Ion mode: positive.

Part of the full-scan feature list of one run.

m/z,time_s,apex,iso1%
658.624,1032,1.5e2,-
637.626,1032,1.3e2,-
688.659,1032,1.3e2,-
692.687,1032,1.2e2,-
592.576,1032,2.6e2,-
590.561,1032,2.1e2,-
624.634,1032,1.8e2,-
619.599,1032,1.4e2,-
652.658,1032,1.4e2,-
600.554,1032,1.1e2,-
578.563,1033,2.4e2,-
620.614,1033,2.4e2,-
604.581,1033,2.2e2,-
564.546,1033,2.1e2,-
644.599,1033,1.7e2,-
534.503,1033,1.3e2,-
616.581,1034,1.6e2,-
536.514,1034,1.6e2,-
678.681,1034,1.4e2,-
674.657,1034,1.4e2,-
362.928,1034,1.1e2,-
443.336,1034,1.3e2,-
648.634,1035,2.0e2,-
646.627,1035,1.9e2,-
672.639,1035,1.2e2,-
608.609,1035,2.5e2,58
618.594,1035,2.2e2,-
632.611,1035,2.1e2,-
430.920,1035,2.0e2,-
634.626,1036,2.4e2,-
621.600,1036,1.4e2,-
595.585,1036,1.2e2,-
265.963,1036,1.2e2,-
690.666,1036,1.2e2,-
568.569,1036,1.9e2,-
624.625,1036,1.8e2,-
566.886,1036,1.3e2,-
704.695,1036,1.2e2,-
580.576,1037,2.5e2,-
540.545,1037,1.6e2,-
676.672,1037,1.5e2,-
158.965,1037,1.3e2,-
605.571,1037,1.3e2,-
588.540,1037,1.5e2,-
579.557,1037,1.3e2,-
560.515,1037,1.2e2,-
577.536,1037,1.2e2,-
421.333,1038,2.7e2,-
524.526,1039,1.6e2,-
399.313,1039,1.5e2,-
647.613,1039,1.3e2,-
567.560,1039,1.2e2,-
632.608,1039,2.3e2,52
158.967,1039,1.4e2,-
618.597,1040,2.2e2,-
646.631,1040,2.0e2,-
582.586,1040,1.9e2,-
115.088,1040,1.3e2,-
634.881,1040,1.2e2,-
650.646,1041,1.9e2,-
538.531,1041,1.8e2,-
646.618,1041,1.7e2,-
624.635,1041,1.6e2,-
602.567,1041,1.5e2,-
593.584,1041,1.3e2,-
606.593,1041,2.5e2,60
522.505,1041,1.4e2,-
614.571,1041,1.2e2,-
226.954,1042,3.0e2,-
620.611,1042,2.5e2,-
430.915,1042,2.1e2,-
660.643,1042,1.7e2,-
616.580,1042,1.6e2,-
600.557,1042,1.2e2,-
596.610,1042,2.1e2,-
554.552,1042,1.7e2,-
630.596,1042,1.6e2,-
574.534,1042,1.5e2,-
498.899,1042,1.4e2,-
362.928,1042,1.1e2,-
580.581,1043,2.3e2,-
578.556,1043,2.3e2,-
690.681,1043,1.3e2,61
552.552,1043,2.1e2,-
534.501,1043,1.3e2,-
628.580,1043,1.1e2,-
634.615,1044,2.0e2,-
610.624,1044,1.9e2,-
576.543,1044,1.9e2,-
562.527,1044,1.7e2,-
588.550,1044,1.5e2,-
619.595,1044,1.2e2,-
622.623,1044,2.4e2,-
674.651,1044,1.6e2,-
526.520,1044,1.3e2,-
621.600,1044,1.3e2,-
692.692,1044,1.2e2,-
582.591,1045,2.0e2,-
565.539,1045,1.2e2,-
605.580,1045,1.4e2,-
524.514,1045,1.4e2,-
536.514,1046,1.4e2,-
616.569,1046,1.4e2,-
707.394,1046,1.3e2,-
799.526,1046,2.3e3,22
865.509,1046,1.6e3,47
806.576,1046,7.9e2,-
753.402,1046,7.1e2,-
1639.965,1046,3.0e2,-
606.599,1046,2.5e2,-
798.512,1047,1.1e4,-
1572.000,1047,3.5e3,99
771.471,1047,3.1e3,37
731.440,1047,2.1e3,42
691.407,1047,1.6e3,40
792.567,1047,1.5e3,-
753.410,1047,8.2e2,39
1574.997,1047,5.8e2,-
813.496,1047,5.4e2,-
833.471,1047,3.9e2,42
613.490,1047,3.7e2,-
820.599,1047,1.9e2,-
705.399,1047,1.1e2,-
1001.486,1047,2.6e2,-
904.521,1047,1.9e2,-
676.665,1047,1.4e2,68
839.456,1047,1.4e2,-
933.503,1048,2.4e2,-
688.671,1048,1.3e2,-
759.387,1048,1.3e2,-
1069.456,1048,1.1e2,-
590.568,1048,1.8e2,-
609.606,1048,1.3e2,-
662.654,1049,1.7e2,-
536.525,1049,1.6e2,-
607.583,1049,1.5e2,-
658.622,1049,1.4e2,-
674.663,1049,1.3e2,-
560.507,1049,1.1e2,-
553.561,1049,1.1e2,-
538.534,1049,1.7e2,-
602.559,1049,1.6e2,-
591.559,1049,1.3e2,-
604.575,1050,2.2e2,-
634.623,1050,2.2e2,-
595.592,1050,1.5e2,-
666.684,1050,1.4e2,-
636.636,1050,2.2e2,-
624.630,1050,1.7e2,-
616.578,1050,1.7e2,62
579.558,1050,1.5e2,-
593.572,1050,1.4e2,-
607.594,1050,1.3e2,-
550.533,1051,1.9e2,-
656.612,1051,1.1e2,-
580.568,1051,2.2e2,-
610.617,1051,2.0e2,-
590.556,1051,1.8e2,-
565.548,1051,1.1e2,-
552.547,1052,2.1e2,55
588.551,1052,1.5e2,-
622.629,1052,2.2e2,-
554.554,1052,2.0e2,-
576.549,1052,1.8e2,-
115.086,1053,1.1e2,-
690.698,1053,1.1e2,-
580.578,1053,2.4e2,-
594.594,1053,2.3e2,-
662.659,1053,2.0e2,-
632.613,1053,2.0e2,-
536.523,1053,1.4e2,-
577.552,1053,1.1e2,-
566.565,1054,2.1e2,-
566.889,1054,1.7e2,-
560.517,1054,1.1e2,-
596.616,1054,1.9e2,-
638.640,1054,1.6e2,-
664.664,1055,1.5e2,-
265.967,1055,1.3e2,-
658.623,1056,1.1e2,-
797.526,1056,1.4e2,-
467.104,1057,3.7e2,-
566.557,1057,1.6e2,-
620.605,1057,2.0e2,-
574.527,1059,1.1e2,-
1178.775,1060,2.0e2,-
1382.736,1060,1.1e2,-
702.867,1060,4.4e2,-
634.880,1060,4.3e2,-
770.856,1060,4.3e2,-
1314.745,1060,1.6e2,-
582.591,1060,1.5e2,-
226.953,1061,5.5e2,-
566.893,1061,4.1e2,-
838.845,1061,4.1e2,-
1042.803,1061,2.7e2,-
1110.796,1061,2.4e2,-
606.588,1061,1.6e2,-
648.636,1061,1.6e2,-
650.639,1061,1.4e2,-
